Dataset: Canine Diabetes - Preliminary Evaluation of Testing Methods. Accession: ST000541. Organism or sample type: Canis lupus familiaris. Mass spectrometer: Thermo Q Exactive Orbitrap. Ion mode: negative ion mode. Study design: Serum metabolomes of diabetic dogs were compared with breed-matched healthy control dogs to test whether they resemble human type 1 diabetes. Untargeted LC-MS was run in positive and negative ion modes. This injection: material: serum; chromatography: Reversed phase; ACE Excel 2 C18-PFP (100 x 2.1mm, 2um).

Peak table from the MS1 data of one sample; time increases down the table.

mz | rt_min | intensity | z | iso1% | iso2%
217.0462 | 0.97 | 9.6e4 | - | - | -
241.0806 | 0.98 | 4.8e5 | 1 | 9 | -
285.0704 | 0.98 | 2.2e5 | - | - | -
231.0516 | 0.98 | 2.2e5 | 1 | 4 | -
263.0883 | 0.98 | 1.1e5 | - | - | -
102.0194 | 0.98 | 5.3e5 | 1 | 4 | -
307.0532 | 0.98 | 3.4e5 | - | - | -
253.0343 | 0.98 | 2.0e5 | - | - | -
98.9488 | 0.98 | 2.0e5 | - | - | -
278.0628 | 0.98 | 2.0e5 | 1 | 12 | -
188.0022 | 0.98 | 1.8e5 | - | - | -
145.0618 | 0.98 | 1.7e5 | - | - | -
176.9936 | 0.98 | 1.1e5 | - | - | -
100.9458 | 0.98 | 8.6e4 | - | - | -
188.0676 | 0.99 | 2.5e5 | 1 | 5 | -
182.0570 | 0.99 | 1.8e5 | 1 | 7 | -
124.0075 | 0.99 | 7.3e4 | - | - | -
187.0224 | 0.99 | 1.8e5 | - | - | -
280.1037 | 0.99 | 1.3e5 | - | - | -
193.0715 | 0.99 | 8.9e4 | - | - | -
318.9922 | 0.99 | 8.2e4 | - | - | -
175.0611 | 1.00 | 8.6e4 | - | - | -
197.8079 | 1.00 | 2.4e5 | - | - | -
89.0750 | 1.00 | 1.7e5 | - | - | -
218.8171 | 1.00 | 1.2e5 | - | - | -
88.8989 | 1.00 | 1.1e5 | - | - | -
180.8792 | 1.00 | 9.2e4 | - | - | -
89.0096 | 1.00 | 1.9e5 | - | - | -
195.8109 | 1.00 | 1.9e5 | - | - | -
185.8452 | 1.00 | 1.5e5 | - | - | -
199.8050 | 1.00 | 1.1e5 | - | - | -
220.8141 | 1.00 | 1.0e5 | - | - | -
235.0095 | 1.00 | 8.3e4 | - | - | -
201.1356 | 1.01 | 5.5e5 | 1 | 8 | -
183.8482 | 1.01 | 2.1e5 | - | - | -
205.0353 | 1.01 | 1.1e5 | - | - | -
201.0264 | 1.01 | 6.1e5 | 1 | 8 | -
158.0206 | 1.01 | 4.7e5 | 1 | 4 | -
118.0509 | 1.01 | 2.3e5 | - | - | -
130.0509 | 1.01 | 7.4e4 | - | - | -
291.0217 | 1.02 | 4.4e5 | 1 | 10 | -
115.0148 | 1.02 | 4.0e5 | 1 | 3 | -
164.9473 | 1.02 | 1.4e5 | - | - | -
157.0618 | 1.02 | 1.3e5 | - | - | -
135.9710 | 1.02 | 1.2e5 | - | - | -
190.0721 | 1.02 | 1.4e5 | - | - | -
198.9363 | 1.02 | 1.1e5 | - | - | -
256.9906 | 1.02 | 3.1e5 | - | - | -
213.0992 | 1.02 | 1.0e5 | - | - | -
188.0927 | 1.02 | 7.4e4 | - | - | -
174.0407 | 1.03 | 1.0e5 | - | - | -
112.0404 | 1.03 | 8.1e4 | - | - | -
291.0522 | 1.03 | 7.4e4 | - | - | -
237.0616 | 1.03 | 1.4e5 | - | - | -
171.0412 | 1.03 | 1.2e5 | - | - | -
180.8996 | 1.03 | 7.4e4 | - | - | -
229.0482 | 1.04 | 5.5e5 | 1 | 7 | 29
199.0109 | 1.04 | 1.3e5 | - | - | -
227.1148 | 1.04 | 2.8e5 | 1 | 8 | -
225.1244 | 1.04 | 1.6e5 | - | - | -
317.1101 | 1.04 | 1.9e5 | 1 | 10 | -
185.0567 | 1.04 | 1.3e5 | - | - | -
126.0197 | 1.05 | 5.1e5 | - | - | -
190.9284 | 1.05 | 2.3e5 | - | - | -
234.0255 | 1.05 | 1.5e5 | - | - | -
275.9814 | 1.05 | 7.9e4 | - | - | -
115.0037 | 1.05 | 3.0e5 | - | - | -
146.9386 | 1.05 | 1.7e5 | - | - | -
256.0073 | 1.05 | 8.9e4 | - | - | -
212.0174 | 1.05 | 8.4e4 | - | - | -
216.9300 | 1.05 | 1.1e5 | - | - | -
244.9914 | 1.06 | 1.5e5 | - | - | -
260.0886 | 1.06 | 2.5e5 | 1 | 11 | -
89.0097 | 1.06 | 1.7e5 | - | - | -
264.9654 | 1.06 | 1.0e5 | - | - | -
173.0459 | 1.07 | 8.3e4 | - | - | -
163.0248 | 1.07 | 5.2e5 | 1 | 6 | -
298.9168 | 1.07 | 1.6e5 | 1 | 15 | -
116.0352 | 1.07 | 7.7e4 | - | - | -
152.9959 | 1.08 | 1.8e5 | - | - | -
222.0076 | 1.08 | 1.6e5 | - | - | -
214.0331 | 1.08 | 7.7e4 | - | - | -
139.0513 | 1.08 | 2.9e5 | 1 | 8 | -
293.0812 | 1.08 | 2.6e5 | 1 | 15 | -
126.9872 | 1.08 | 2.6e5 | - | - | -
192.9788 | 1.08 | 8.0e4 | - | - | -
196.0726 | 1.09 | 4.6e5 | 1 | 8 | -
247.0933 | 1.09 | 1.7e5 | 1 | 15 | -
236.9685 | 1.09 | 1.5e5 | - | - | -
149.0455 | 1.09 | 1.5e5 | - | - | -
125.9948 | 1.09 | 1.3e5 | - | - | -
263.0518 | 1.09 | 1.2e5 | - | - | -
225.0438 | 1.10 | 3.3e5 | 1 | 11 | -
172.9405 | 1.10 | 1.9e5 | - | - | -
178.8841 | 1.10 | 1.1e5 | - | - | -
155.8742 | 1.10 | 1.0e5 | - | - | -
222.9464 | 1.10 | 7.8e4 | - | - | -
215.0152 | 1.10 | 3.2e5 | 1 | 11 | 37
114.0196 | 1.10 | 3.0e5 | 1 | 4 | -
221.9404 | 1.10 | 1.9e5 | - | - | -
96.0088 | 1.10 | 1.1e5 | - | - | -
259.9861 | 1.10 | 8.6e4 | - | - | -
175.0247 | 1.10 | 4.5e5 | 1 | 8 | -
191.0197 | 1.10 | 3.6e5 | 1 | 8 | -
100.9879 | 1.10 | 1.4e5 | - | - | -
222.9357 | 1.10 | 1.3e5 | - | - | -
204.9796 | 1.10 | 1.3e5 | - | - | -
97.0039 | 1.10 | 1.0e5 | - | - | -
240.9277 | 1.10 | 9.9e4 | - | - | -
262.0016 | 1.11 | 3.3e5 | 1 | 9 | -
131.0350 | 1.11 | 3.3e5 | 1 | 10 | -
246.0294 | 1.11 | 2.9e5 | 1 | 8 | -
132.9950 | 1.11 | 2.6e5 | - | - | -
146.9611 | 1.11 | 2.4e5 | - | - | -
168.9812 | 1.11 | 1.5e5 | - | - | -
184.0590 | 1.11 | 9.7e4 | - | - | -
251.9731 | 1.11 | 9.0e4 | - | - | -
157.0254 | 1.11 | 8.7e4 | - | - | -
170.8708 | 1.11 | 8.0e4 | - | - | -
164.8360 | 1.11 | 3.9e5 | - | - | -
218.9458 | 1.11 | 3.7e5 | - | - | -
148.9545 | 1.11 | 2.6e5 | - | - | -
160.0615 | 1.11 | 2.5e5 | 1 | 7 | -
242.9433 | 1.11 | 1.6e5 | - | - | -
84.9903 | 1.11 | 1.4e5 | - | - | -
158.8466 | 1.11 | 8.5e4 | - | - | -
270.0097 | 1.11 | 8.4e4 | - | - | -
322.8977 | 1.12 | 1.5e5 | - | - | -
180.9732 | 1.12 | 2.3e5 | - | - | -
226.9179 | 1.12 | 8.0e4 | - | - | -
250.9864 | 1.12 | 1.1e5 | - | - | -
157.8718 | 1.12 | 7.8e4 | - | - | -
193.0174 | 1.13 | 3.5e5 | 1 | 7 | -
187.0354 | 1.13 | 9.7e4 | - | - | -
187.0224 | 1.13 | 2.8e5 | - | - | -
248.9602 | 1.13 | 2.2e5 | - | - | -
163.0612 | 1.13 | 1.8e5 | 1 | 6 | -
418.9028 | 1.13 | 1.3e5 | 1 | 19 | -
226.9782 | 1.13 | 1.2e5 | - | - | -
233.0275 | 1.13 | 1.2e5 | - | - | -
248.9925 | 1.13 | 1.0e5 | - | - | -
115.0400 | 1.13 | 1.8e5 | - | - | -
231.0121 | 1.13 | 1.8e5 | - | - | -
114.0560 | 1.13 | 8.0e4 | - | - | -
293.0489 | 1.13 | 7.8e4 | - | - | -
194.9273 | 1.13 | 7.3e4 | - | - | -
145.0618 | 1.14 | 1.2e5 | - | - | -
176.9935 | 1.14 | 1.1e5 | - | - | -
275.0382 | 1.14 | 8.6e4 | - | - | -
103.0034 | 1.14 | 4.2e5 | - | - | -
130.0509 | 1.14 | 4.6e5 | 1 | 7 | -
198.0382 | 1.14 | 9.1e4 | - | - | -
254.0547 | 1.15 | 9.4e4 | - | - | -
308.0734 | 1.15 | 1.9e5 | 1 | 12 | -
159.0046 | 1.15 | 7.4e4 | - | - | -
203.0672 | 1.15 | 1.4e5 | - | - | -
155.0098 | 1.16 | 4.2e5 | 1 | 7 | -
169.0618 | 1.16 | 5.5e5 | 1 | 8 | -
195.8108 | 1.16 | 8.6e4 | - | - | -
111.0198 | 1.17 | 1.8e5 | - | - | -
323.0281 | 1.17 | 8.6e4 | - | - | -
158.0457 | 1.17 | 2.3e5 | - | - | -
174.0882 | 1.17 | 2.2e5 | - | - | -
235.0390 | 1.18 | 3.7e5 | - | - | -
251.0771 | 1.18 | 1.1e5 | - | - | -
278.1242 | 1.18 | 1.4e5 | - | - | -
228.0488 | 1.18 | 1.0e5 | - | - | -
93.0076 | 1.18 | 9.4e4 | - | - | -
236.0773 | 1.18 | 9.3e4 | - | - | -
188.0558 | 1.18 | 8.2e4 | - | - | -
228.9964 | 1.18 | 7.6e4 | - | - | -
220.9758 | 1.18 | 1.4e5 | - | - | -
217.0827 | 1.18 | 9.1e4 | - | - | -
232.9388 | 1.19 | 2.6e5 | - | - | -
158.0150 | 1.19 | 1.0e5 | - | - | -
313.0515 | 1.19 | 8.4e4 | - | - | -
148.9799 | 1.19 | 3.0e5 | - | - | -
224.9991 | 1.19 | 1.6e5 | - | - | -
197.8077 | 1.19 | 1.1e5 | - | - | -
330.9956 | 1.19 | 1.5e5 | - | - | -
278.9805 | 1.19 | 1.4e5 | - | - | -
232.9748 | 1.20 | 4.2e5 | - | - | -
270.9436 | 1.20 | 1.5e5 | - | - | -
99.0086 | 1.20 | 8.9e4 | - | - | -
267.0721 | 1.20 | 8.1e4 | - | - | -
129.0168 | 1.20 | 5.7e5 | - | - | -
168.0414 | 1.20 | 1.0e5 | - | - | -
262.9719 | 1.20 | 4.4e5 | - | - | -
74.0241 | 1.20 | 1.1e5 | - | - | -
224.0233 | 1.21 | 6.3e5 | - | - | -
307.0344 | 1.21 | 4.9e5 | - | - | -
208.9736 | 1.21 | 4.2e5 | - | - | -
203.0140 | 1.21 | 3.0e5 | - | - | -
269.0252 | 1.21 | 2.2e5 | - | - | -
253.0937 | 1.21 | 2.1e5 | - | - | -
161.0091 | 1.21 | 1.6e5 | - | - | -
313.0040 | 1.21 | 1.1e5 | - | - | -
268.9777 | 1.21 | 1.1e5 | - | - | -
217.0120 | 1.21 | 8.3e4 | - | - | -
96.9691 | 1.21 | 5.8e5 | - | - | -
